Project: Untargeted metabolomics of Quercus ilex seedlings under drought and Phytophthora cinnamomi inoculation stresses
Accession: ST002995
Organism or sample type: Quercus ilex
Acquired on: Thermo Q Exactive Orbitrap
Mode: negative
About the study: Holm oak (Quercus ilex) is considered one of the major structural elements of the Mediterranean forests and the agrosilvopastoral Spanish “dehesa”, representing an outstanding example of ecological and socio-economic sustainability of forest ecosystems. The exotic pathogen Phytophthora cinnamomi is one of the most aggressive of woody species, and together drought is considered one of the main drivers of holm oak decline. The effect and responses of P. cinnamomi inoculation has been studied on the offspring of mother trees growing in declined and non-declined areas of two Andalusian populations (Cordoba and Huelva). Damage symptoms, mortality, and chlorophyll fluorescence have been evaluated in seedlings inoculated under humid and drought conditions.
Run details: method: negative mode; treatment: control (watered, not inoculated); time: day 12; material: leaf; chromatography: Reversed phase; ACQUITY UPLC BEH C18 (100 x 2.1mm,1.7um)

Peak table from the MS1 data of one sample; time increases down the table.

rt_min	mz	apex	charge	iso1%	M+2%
5.40	413.145	1.2e6	-	-	-
5.40	529.153	8.2e5	-	-	-
5.40	627.228	7.8e5	1	33	-
5.40	463.255	7.0e5	-	-	-
5.40	249.964	6.9e5	1	21	-
5.41	130.944	3.9e6	-	-	-
5.41	110.976	3.2e6	-	-	-
5.41	449.203	1.2e6	-	-	-
5.41	513.103	1.0e6	-	-	-
5.41	879.214	9.6e5	1	53	-
5.41	403.161	9.6e5	-	-	-
5.41	517.191	7.7e5	1	20	-
5.41	309.119	7.5e5	-	-	-
5.41	433.171	7.3e5	-	-	-
5.41	357.155	5.4e5	-	-	-
5.43	555.208	2.3e6	1	31	-
5.43	449.109	9.3e5	-	-	-
5.43	461.122	7.0e5	-	-	-
5.43	513.181	6.4e5	-	-	-
5.43	431.132	5.2e5	-	-	-
5.44	363.120	3.6e6	1	16	-
5.44	539.177	2.0e6	1	31	-
5.44	435.166	1.7e6	1	22	-
5.44	235.022	1.0e6	-	-	-
5.44	389.145	7.7e5	-	-	-
5.44	123.045	6.6e5	-	-	-
5.44	427.122	5.7e5	-	-	-
5.44	457.112	5.3e5	-	-	-
5.45	113.061	4.5e6	1	7	-
5.45	157.050	3.3e6	-	-	-
5.45	493.193	3.2e6	1	28	50
5.45	115.040	3.0e6	-	-	-
5.45	433.114	3.0e6	-	-	-
5.45	453.101	2.3e6	-	-	-
5.45	373.054	2.1e6	-	-	-
5.45	377.124	1.9e6	1	21	-
5.45	129.056	1.2e6	-	-	-
5.45	483.091	1.1e6	-	-	-
5.45	261.134	1.1e6	-	-	-
5.45	287.054	1.1e6	-	-	-
